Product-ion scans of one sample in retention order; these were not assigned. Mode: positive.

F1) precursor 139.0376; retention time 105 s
84.9576[67];
91.0552[100];
101.9963[89];
102.9678[100];
114.9648[53];
116.9665[83];
119.9807[86];
120.9779[36];
121.0303[96];
122.0319[76];
139.0388[90]

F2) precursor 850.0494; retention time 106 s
175.9824[27];
245.9345[23];
247.9369[39];
256.9608[25];
276.9809[20];
299.0671[31];
319.9330[23];
349.9821[27];
431.9438[29];
470.9467[36];
497.2274[32];
500.7889[28];
523.9529[27];
579.9624[21];
583.9909[16];
585.1733[20];
594.9957[18];
615.8276[25];
619.2709[26];
650.9111[18];
654.8528[18];
656.9556[23];
675.9697[24];
690.1171[31];
695.9734[16];
696.0101[24];
738.0598[33];
749.3906[21];
788.2206[20];
807.9996[100];
808.0853[19];
808.1813[18];
809.0051[34];
809.9908[17];
812.8619[31];
850.0420[93]

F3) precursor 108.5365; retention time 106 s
86.5056[36];
97.5132[40];
98.5124[100];
98.5387[12]

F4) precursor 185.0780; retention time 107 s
85.0401[32];
111.1118[18];
125.9857[24];
130.9585[26];
143.9988[13];
153.9532[22];
163.1186[20];
167.1035[20];
177.9783[28];
185.0784[100]

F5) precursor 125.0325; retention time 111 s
107.0713[100]

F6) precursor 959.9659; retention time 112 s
157.0892[18];
247.7303[17];
331.2101[22];
382.9690[28];
426.0884[25];
449.2013[16];
489.9310[13];
501.3005[20];
522.1478[24];
533.6993[24];
582.0467[15];
582.6799[11];
583.2175[5];
589.7072[15];
603.3214[8];
603.7365[22];
614.1266[7];
662.3165[20];
662.9971[13];
698.8660[10];
713.9720[23];
753.0247[14];
812.7993[13];
813.9843[10];
825.9470[18];
899.5602[14];
901.0753[7];
913.3022[15];
945.2747[15];
957.9790[54];
959.9630[100]

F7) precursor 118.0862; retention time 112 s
106.2521[26];
118.0874[100]

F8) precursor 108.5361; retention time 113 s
87.0016[49];
98.5122[100];
98.5683[13]

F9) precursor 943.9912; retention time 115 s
185.0814[4];
427.0866[13];
447.0261[8];
472.1429[15];
520.0518[11];
529.9864[8];
537.2698[12];
539.5808[13];
561.2251[7];
621.7177[7];
632.6957[10];
647.3155[8];
651.5660[14];
656.4059[4];
660.4985[19];
671.5325[8];
673.4193[7];
689.2406[14];
767.8323[12];
772.4223[5];
780.9600[10];
782.0214[5];
791.1765[7];
824.1408[3];
832.9933[8];
870.3593[4];
903.2199[2];
917.5436[11];
925.5519[8];
928.2028[12];
942.3746[7];
943.9861[100]

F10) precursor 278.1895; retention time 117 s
107.0714[30];
117.1064[14];
121.0283[38];
149.0271[52];
154.8500[32];
177.0117[30];
187.0093[46];
191.0737[13];
203.0869[19];
218.1094[26];
233.1303[38];
248.9556[4];
254.9605[30];
273.9177[55];
278.1897[100]

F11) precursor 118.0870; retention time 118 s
116.9730[23];
117.7073[12];
118.0862[100];
118.1715[10];
118.3531[5]

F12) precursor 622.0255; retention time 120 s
197.0218[18];
208.0548[22];
229.9177[24];
246.9207[41];
254.9285[29];
268.9261[24];
271.9370[31];
275.1526[29];
289.9448[31];
323.2235[34];
331.9415[30];
332.0103[28];
332.1371[16];
355.7629[11];
357.7680[25];
357.8959[8];
358.2081[26];
361.1149[35];
460.0013[26];
475.9862[19];
533.3414[17];
568.1265[4];
575.2468[36];
605.2324[23];
622.0312[100]

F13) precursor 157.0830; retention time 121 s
100.0840[21];
113.0565[23];
113.9249[8];
129.0544[22];
149.9782[36];
157.0854[100]

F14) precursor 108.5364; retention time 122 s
81.0332[34];
87.8924[18];
90.9452[29];
96.0094[100]

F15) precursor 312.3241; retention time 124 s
84.9796[16];
113.1327[60];
149.0585[100];
155.9701[30];
185.0948[46];
187.0826[44];
201.8139[5];
215.0316[22];
220.9044[20];
244.0924[15];
259.0620[45];
269.9475[35];
271.2621[39];
272.0354[27];
273.2138[56];
279.2004[47];
297.1451[34]

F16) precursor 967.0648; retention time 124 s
107.9660[34];
404.7452[27];
465.9685[36];
481.1789[34];
486.8690[36];
535.2025[37];
552.8684[18];
553.7709[23];
565.9726[42];
597.9478[34];
608.2881[29];
667.0012[11];
667.3041[31];
682.2228[33];
682.4409[10];
683.4124[18];
698.0677[33];
748.1668[16];
761.4990[18];
764.5687[55];
811.6496[26];
848.3190[34];
922.0093[100];
922.9920[47];
923.0256[34];
924.0400[12];
941.9470[16];
951.1457[22]

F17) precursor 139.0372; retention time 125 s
95.0496[58];
98.9556[34];
102.9670[100];
114.9734[12];
116.9675[36];
139.0383[63]

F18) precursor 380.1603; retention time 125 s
130.9995[33];
133.0874[36];
179.9330[8];
195.1235[34];
199.0250[32];
222.0850[23];
228.9091[42];
232.0787[100];
239.0161[30];
250.0899[32];
271.0953[23];
283.1696[41];
284.1753[37];
291.1174[35];
300.1960[28];
313.1917[23];
314.1338[37];
314.1952[35];
314.3749[19];
314.7769[13];
317.1020[39];
329.2019[15];
331.2249[29];
337.1778[35];
341.1354[18];
342.3629[58];
346.7875[17];
355.1971[30];
363.2982[32];
378.1489[27]

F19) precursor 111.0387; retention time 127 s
98.9832[81];
99.0106[81];
100.0342[79];
108.0196[100]

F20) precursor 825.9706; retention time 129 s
243.8904[25];
245.8814[28];
263.8966[21];
282.9866[30];
294.7851[4];
313.2055[23];
335.9229[34];
357.9108[26];
358.2268[13];
417.0231[33];
481.9552[15];
577.9819[12];
581.9268[30];
583.9283[32];
619.3647[23];
637.9764[13];
654.8832[26];
693.9398[19];
723.3035[8];
739.4537[23];
751.3290[28];
763.3484[32];
824.0657[11];
824.3967[40];
825.9600[100]

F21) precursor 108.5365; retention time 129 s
97.5171[29];
98.0144[16];
98.5127[100];
102.4606[9]

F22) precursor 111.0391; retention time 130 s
87.0056[77];
90.8618[48];
99.0135[82];
99.0841[22];
99.9249[19];
108.0196[100];
111.0405[83]

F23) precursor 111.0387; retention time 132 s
79.0183[43];
87.0030[100];
88.0247[67];
97.0113[35];
97.0318[24];
97.0466[14];
99.0109[58]

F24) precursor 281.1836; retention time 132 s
97.0642[34];
97.0975[34];
133.0828[100];
139.1077[40];
150.0294[47];
156.1315[28];
156.1712[53];
179.1205[31];
195.9935[28];
207.9630[45];
220.9369[34];
222.1856[60];
223.1824[42];
247.0488[34];
265.1836[24];
265.2501[50];
281.1848[81]

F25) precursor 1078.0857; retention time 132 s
136.0762[22];
157.0834[100];
159.9728[7];
182.0967[16];
264.0291[12];
281.1737[25];
379.1118[13];
405.2733[21];
408.7063[17];
417.1126[12];
435.1021[14];
515.8799[12];
690.9896[19];
697.0333[8];
705.0656[9];
707.7814[9];
728.3865[21];
739.2701[9];
756.3509[11];
756.6735[9];
764.3378[5];
780.4595[9];
782.4824[5];
826.4647[9];
853.0851[12];
860.3644[13];
879.0427[6];
919.9955[6];
939.3799[15];
944.0102[10];
944.1080[9];
945.0061[10];
965.5402[13];
1013.3683[10];
1075.5208[6]

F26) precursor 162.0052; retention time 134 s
84.9571[60];
91.0400[34];
100.9869[29];
105.0322[33];
107.0857[33];
125.9858[65];
126.9849[25];
128.9889[34];
129.9322[13];
133.0690[31];
137.9984[22];
139.9807[100];
145.0671[30];
162.0083[35]

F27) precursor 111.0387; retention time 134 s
87.0056[100];
88.0229[50];
97.0269[44];
98.0164[47];
99.0128[77];
99.0564[23];
99.0722[11];
99.1237[18];
100.0322[47]

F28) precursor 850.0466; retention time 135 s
227.9354[15];
228.9089[15];
235.9645[14];
245.0093[25];
245.9344[36];
259.9489[21];
267.9977[18];
273.2629[25];
281.1835[14];
303.9757[19];
329.9775[16];
339.2174[16];
344.7835[14];
350.9644[17];
408.9553[21];
429.9709[17];
440.9892[13];
451.1245[16];
451.9821[14];
453.6785[22];
471.9695[31];
472.9504[12];
501.9237[15];
552.0176[14];
563.9687[13];
581.9986[21];
609.2245[19];
618.5881[16];
648.6000[12];
675.9642[31];
675.9994[41];
805.4987[12];
806.2436[12];
808.0004[100];
808.9925[16];
809.0405[25]

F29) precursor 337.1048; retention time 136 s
114.1031[18];
206.0266[20];
231.0615[19];
235.0798[23];
256.1106[22];
269.0434[19];
273.1217[51];
294.1676[22];
310.1451[23];
312.1404[18];
314.1452[50];
314.2724[12];
315.1294[18];
332.2167[24];
337.1033[100]

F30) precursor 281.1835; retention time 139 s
97.0975[15];
99.0821[17];
126.0602[16];
141.1598[17];
147.1143[22];
156.1416[21];
178.1154[36];
179.1232[15];
191.9953[19];
194.0945[18];
196.9800[20];
197.0107[18];
197.2032[3];
209.1689[13];
223.1910[22];
237.0255[10];
237.2030[15];
238.9545[16];
245.0468[9];
247.2425[11];
265.2633[20];
275.1559[17];
281.1827[100]

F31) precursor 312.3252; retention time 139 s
85.1006[100];
99.1118[39];
101.0549[46];
113.1411[31];
123.0442[28];
151.0954[40];
169.1967[39];
189.0400[44];
202.1360[30];
204.1165[43];
216.9657[28];
239.9913[23];
242.9321[29];
243.0871[43];
243.1770[48];
254.2909[20];
261.1877[86];
291.1342[22]

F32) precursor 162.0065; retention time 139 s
105.0363[54];
119.9611[52];
125.9834[32];
135.0508[13];
139.9822[67];
144.9642[61];
162.0092[100]

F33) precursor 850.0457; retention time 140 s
183.9552[20];
237.9446[37];
239.1359[21];
247.9307[25];
252.8696[27];
292.9211[33];
304.9229[34];
315.1895[22];
320.9153[30];
342.9331[23];
359.9410[20];
371.0039[26];
440.0007[27];
442.0088[32];
460.9655[21];
463.9666[28];
465.3036[33];
471.9439[22];
477.0668[22];
477.1406[23];
527.0657[21];
566.9425[22];
656.0693[33];
658.3729[20];
675.9865[28];
677.0091[26];
677.2885[21];
694.0030[24];
775.0264[31];
805.6910[21];
807.4921[21];
807.9860[100];
809.0027[35];
829.7484[29];
833.6011[26];
850.0450[57]

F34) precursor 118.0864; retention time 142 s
101.0609[23];
118.0851[100]

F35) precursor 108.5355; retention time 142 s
96.0094[38];
97.5132[27];
98.0144[29];
98.5110[100];
99.2345[8];
99.8156[12];
102.2475[9]

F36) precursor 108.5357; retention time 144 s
87.0037[69];
89.5043[49];
90.9481[53];
98.5121[100];
98.5308[51];
99.1395[16];
100.1715[49]

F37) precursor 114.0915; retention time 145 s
113.1005[45];
113.9652[32];
114.0331[49];
114.0891[100]

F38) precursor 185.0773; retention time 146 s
125.0302[98];
130.0251[30];
141.0889[75];
148.0490[76];
159.9703[75];
161.9729[85];
162.0109[75];
163.9422[70];
179.9756[70];
181.1254[100]

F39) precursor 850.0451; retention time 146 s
319.9331[15];
324.9342[26];
327.9801[31];
329.9344[22];
331.2211[20];
341.2454[19];
413.2685[16];
451.9528[20];
457.0981[15];
471.3653[14];
482.1868[18];
529.2403[15];
600.0057[19];
618.8258[23];
649.8617[21];
653.4089[19];
655.9624[19];
657.3633[15];
675.9626[20];
676.0016[22];
693.9820[9];
737.3417[22];
749.4506[14];
761.1314[15];
798.4395[19];
801.3575[20];
803.2045[16];
807.9977[100];
808.0594[24];
808.8767[9];
808.9828[19];
809.0211[19];
809.1764[17];
809.9796[14];
810.0192[21];
850.0502[37]

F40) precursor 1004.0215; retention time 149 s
157.0843[20];
203.0273[25];
309.9317[20];
313.8498[44];
367.8134[31];
465.2178[38];
494.9294[21];
543.0772[30];
554.1498[40];
585.3369[44];
612.8712[26];
626.9379[29];
660.6498[5];
707.8713[21];
708.2892[10];
734.0364[19];
753.9908[62];
759.1254[44];
800.9242[11];
807.2774[29];
833.1763[32];
914.3481[12];
916.4293[23];
917.2358[25];
943.9886[100];
945.0121[22];
946.0330[11];
970.1168[21]

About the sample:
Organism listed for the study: Homo sapiens
MS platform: maXis
Study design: Personal beauty products brought in by volunteers were analysed by LC-MS/MS to catalogue ingredients that later appear on skin. The products were sampled before the study (T0) and when volunteers returned to their normal routine (weeks 7-9). Each run is one product from one volunteer.
Material: personal beauty product
Method: UPLC-Q-TOF maXis positive mode
Title: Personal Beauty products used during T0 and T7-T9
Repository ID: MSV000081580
